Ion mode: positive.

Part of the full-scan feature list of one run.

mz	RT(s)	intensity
498.492	958	2.7e1
587.524	958	2.1e1
497.494	958	1.5e1
170.094	958	1.4e1
612.539	959	2.3e1
655.581	959	2.0e1
718.715	959	2.0e1
182.188	959	1.9e1
712.669	959	1.8e1
740.685	959	1.1e1
456.449	959	1.0e1
286.905	959	9.1e0
621.608	959	3.9e1
637.639	959	3.4e1
700.660	959	3.2e1
661.643	959	2.9e1
663.647	959	2.4e1
338.346	959	2.0e1
669.605	959	1.9e1
559.478	959	1.8e1
570.489	959	1.6e1
157.084	959	1.0e1
630.591	960	5.4e1
574.528	960	4.9e1
560.510	960	4.4e1
595.598	960	4.2e1
583.603	960	3.4e1
223.984	960	2.2e1
142.987	960	2.0e1
103.956	960	1.8e1
742.720	960	1.4e1
141.954	960	1.0e1
534.498	960	4.1e1
674.652	960	4.1e1
609.607	960	3.5e1
718.702	960	2.7e1
515.359	960	2.2e1
470.466	960	1.9e1
158.968	960	1.9e1
699.648	960	1.7e1
681.700	960	1.7e1
492.454	960	1.7e1
529.561	960	1.2e1
507.262	960	1.0e1
112.087	960	1.0e1
581.579	961	4.2e1
609.615	961	3.8e1
586.530	961	3.4e1
229.139	961	2.4e1
559.371	961	1.5e1
579.559	961	5.0e1
522.497	961	4.3e1
678.687	961	4.1e1
628.580	961	3.8e1
631.585	961	3.2e1
601.531	961	3.0e1
649.641	961	2.9e1
573.504	961	1.9e1
391.284	961	1.3e1
567.565	962	4.7e1
619.595	962	4.2e1
569.585	962	3.5e1
677.676	962	2.6e1
601.544	962	2.5e1
273.171	962	2.5e1
485.343	962	2.0e1
726.688	962	1.6e1
658.626	962	4.2e1
617.577	962	2.7e1
706.715	962	2.6e1
643.587	962	2.3e1
688.657	963	3.2e1
670.624	963	3.1e1
570.589	963	3.1e1
265.962	963	2.8e1
695.716	963	1.7e1
500.514	963	1.6e1
651.646	964	2.9e1
575.536	964	2.8e1
689.658	964	2.7e1
687.654	964	2.4e1
511.504	964	1.9e1
927.247	964	1.9e1
499.501	964	1.3e1
391.284	964	1.3e1
750.767	964	1.0e1
635.620	964	3.1e1
112.515	964	2.4e1
182.959	964	2.3e1
533.479	964	1.8e1
513.515	964	1.6e1
170.098	964	1.3e1
493.449	964	1.1e1
553.560	965	3.5e1
633.614	965	3.4e1
702.684	965	3.4e1
572.511	965	3.2e1
273.167	965	2.4e1
544.475	965	1.8e1
585.505	965	1.3e1
226.953	965	3.7e1
673.637	965	1.9e1
647.435	965	1.5e1
165.992	965	1.3e1
743.730	965	1.0e1
542.561	966	3.0e1
523.501	966	2.1e1
301.142	966	1.5e1
581.584	966	4.9e1
565.545	966	4.9e1
656.610	966	3.2e1
556.572	966	2.8e1
186.981	966	2.4e1
518.470	966	2.4e1
511.496	966	1.8e1
621.441	966	1.8e1
637.640	967	4.1e1
665.678	967	3.4e1
718.716	967	2.8e1
243.886	967	2.8e1
541.551	967	2.6e1
103.960	967	2.0e1
595.584	967	4.2e1
549.511	967	2.9e1
714.688	967	2.8e1
498.497	967	2.6e1
728.703	967	2.1e1
535.497	967	1.9e1
732.741	967	1.6e1
547.496	968	2.2e1
102.087	968	1.7e1
617.565	968	3.8e1
692.708	968	3.2e1
182.962	968	3.1e1
698.651	968	2.7e1
158.962	968	2.3e1
519.465	968	1.7e1
731.715	968	1.6e1
613.531	968	1.4e1
770.744	968	1.2e1
184.985	969	5.2e1
522.500	969	4.1e1
146.981	969	3.7e1
719.721	969	1.7e1
635.631	969	3.6e1
229.143	969	2.9e1
611.633	969	2.3e1
626.659	969	2.3e1
103.956	969	2.2e1
359.233	969	1.6e1
143.962	970	3.7e1
546.501	970	3.6e1
680.698	970	3.0e1
528.541	970	2.4e1
555.575	970	2.3e1
653.674	970	2.2e1
673.648	970	2.1e1
627.565	970	2.0e1
145.953	970	1.9e1
430.911	970	1.8e1
393.299	970	1.2e1
560.519	970	4.2e1
628.575	970	3.7e1
565.546	970	3.5e1
509.501	970	1.5e1
105.954	970	1.3e1
674.653	971	4.5e1
619.590	971	4.3e1
338.339	971	2.4e1
703.686	971	1.5e1
548.515	971	5.0e1
614.563	971	3.9e1
700.676	971	3.3e1
586.514	971	2.7e1
615.553	971	2.4e1
708.717	971	2.4e1
585.507	971	2.2e1
506.468	971	1.8e1
748.718	971	1.6e1
362.926	971	1.2e1
644.599	972	5.0e1
664.672	972	4.7e1
413.271	972	3.7e1
688.675	972	3.3e1
537.512	972	2.9e1
673.620	972	2.2e1
527.533	972	1.9e1
738.711	972	1.5e1
419.317	972	1.4e1
557.462	972	1.3e1
124.088	972	1.0e1
672.636	972	3.7e1
631.595	972	3.5e1
731.731	972	1.4e1
553.542	973	4.1e1
574.528	973	3.9e1
569.578	973	2.9e1
532.476	973	2.6e1
584.620	973	2.1e1
518.478	973	2.1e1
223.989	973	2.1e1
678.692	973	4.4e1
702.668	973	3.0e1
182.189	973	2.3e1
730.709	973	2.0e1
685.604	973	1.7e1
112.087	973	1.4e1
623.626	974	4.3e1
510.508	974	3.8e1
597.602	974	3.3e1
498.504	974	2.5e1
141.985	974	2.4e1
732.726	974	2.3e1
500.508	974	2.3e1
486.501	974	1.2e1
579.565	974	4.5e1
441.307	974	4.1e1
603.558	974	3.7e1
480.453	974	1.8e1
136.024	974	1.4e1
157.083	974	1.3e1
582.460	974	1.1e1
560.519	975	4.0e1
609.616	975	4.0e1
129.988	975	2.6e1
243.890	975	1.5e1
756.722	975	1.5e1
589.542	975	3.6e1
158.962	975	2.8e1
684.652	975	2.8e1
689.669	975	1.9e1
726.684	975	1.6e1
577.541	976	3.6e1
546.497	976	3.4e1
633.602	976	3.4e1
600.539	976	3.3e1
675.651	976	3.0e1
700.655	976	2.8e1
706.721	976	2.6e1
679.697	976	2.4e1
653.666	976	2.3e1
744.725	976	1.6e1
692.688	976	4.0e1
668.638	976	3.8e1
575.522	976	3.6e1
649.629	976	3.6e1
265.962	976	3.4e1
508.486	976	3.3e1
525.517	976	2.8e1
515.354	976	2.4e1
697.650	976	2.0e1
383.277	976	1.9e1
223.992	976	1.7e1
644.609	977	5.1e1
680.679	977	3.4e1
229.142	977	2.9e1
631.582	977	2.9e1
728.697	977	2.4e1
534.500	977	4.4e1
184.988	977	2.9e1
675.670	977	2.3e1
470.462	977	1.9e1
414.274	977	1.3e1
637.646	978	4.1e1
441.304	978	3.5e1
555.574	978	2.7e1
547.494	978	2.5e1
601.532	978	2.4e1
573.516	978	2.3e1
584.495	978	1.5e1
540.544	978	5.2e1
593.575	978	5.1e1
226.948	978	3.9e1
243.119	978	1.1e1
666.680	979	4.5e1
600.552	979	3.7e1
589.547	979	3.4e1
649.653	979	3.4e1
586.534	979	3.3e1
539.531	979	3.1e1
684.641	979	3.0e1
734.750	979	2.6e1
673.643	979	2.3e1
528.549	979	2.1e1
469.924	979	1.4e1
355.282	979	1.2e1
602.565	979	5.2e1
621.606	979	4.7e1
588.549	979	4.2e1
718.711	979	3.1e1
661.642	979	2.7e1
511.497	979	2.6e1
520.488	979	2.6e1
521.485	979	2.4e1
659.627	979	2.4e1
714.690	979	2.3e1
217.104	979	2.0e1
671.620	979	1.9e1
397.294	979	1.8e1
186.151	979	1.6e1
770.748	979	1.5e1
595.598	980	4.7e1
560.505	980	3.3e1
645.604	980	3.0e1
570.592	980	2.5e1
525.523	980	2.1e1
746.730	980	2.0e1
487.374	980	1.5e1
652.671	980	4.5e1
526.530	980	3.5e1
688.665	980	3.5e1
565.560	980	3.0e1
140.994	980	2.8e1
601.547	980	2.7e1
691.686	980	2.3e1
662.646	981	4.9e1
583.595	981	4.6e1
526.531	981	4.5e1
574.527	981	4.2e1
567.563	981	4.1e1
732.726	981	2.4e1
433.225	981	1.7e1
301.150	981	1.5e1
1200.768	981	1.5e1
750.680	981	1.2e1
490.428	981	9.1e0
605.573	981	4.5e1
624.644	981	4.4e1
658.625	981	4.4e1
184.984	981	3.8e1
621.443	981	2.8e1
102.087	981	1.6e1
468.455	981	1.5e1
649.640	982	3.7e1
560.522	982	3.1e1
638.216	982	3.0e1
615.563	982	2.9e1
613.551	982	2.9e1
821.527	982	1.2e1
257.140	982	1.1e1
516.447	982	1.1e1
674.652	982	4.3e1
619.600	982	3.5e1
692.689	982	3.4e1
551.542	982	3.3e1
679.687	982	3.0e1
544.465	982	2.1e1
504.443	982	1.6e1
927.237	982	1.6e1
484.477	982	1.5e1
243.890	982	1.4e1
186.977	982	1.3e1
613.645	982	1.2e1
124.087	982	1.1e1
638.636	983	5.3e1
522.497	983	4.1e1
690.685	983	3.4e1
692.700	983	3.4e1
647.620	983	3.3e1
494.466	983	2.2e1
401.931	983	1.0e1
588.543	983	4.4e1
591.564	983	4.0e1
686.646	983	3.4e1
645.600	983	3.3e1
553.547	983	3.0e1
656.599	983	2.9e1
706.705	983	2.8e1
587.523	983	2.4e1
515.359	983	2.3e1
541.559	983	1.9e1
533.482	983	1.9e1
186.148	983	1.5e1
683.622	983	1.5e1
700.683	984	2.5e1
675.666	984	2.4e1
667.684	984	2.1e1
602.553	984	4.4e1
226.953	984	4.1e1
631.595	984	3.4e1
625.208	984	2.5e1
111.521	984	1.9e1
509.477	984	1.7e1
704.692	985	3.8e1
512.516	985	3.8e1
563.525	985	3.3e1
565.547	985	3.3e1
146.982	985	3.2e1
229.137	985	3.1e1
496.483	985	2.8e1
661.633	985	2.6e1
556.580	985	2.6e1
613.177	985	2.5e1
696.652	985	2.3e1
182.192	985	2.2e1
625.196	985	2.2e1
471.336	985	2.1e1
615.150	985	2.8e1
523.499	985	2.6e1
572.510	985	2.6e1
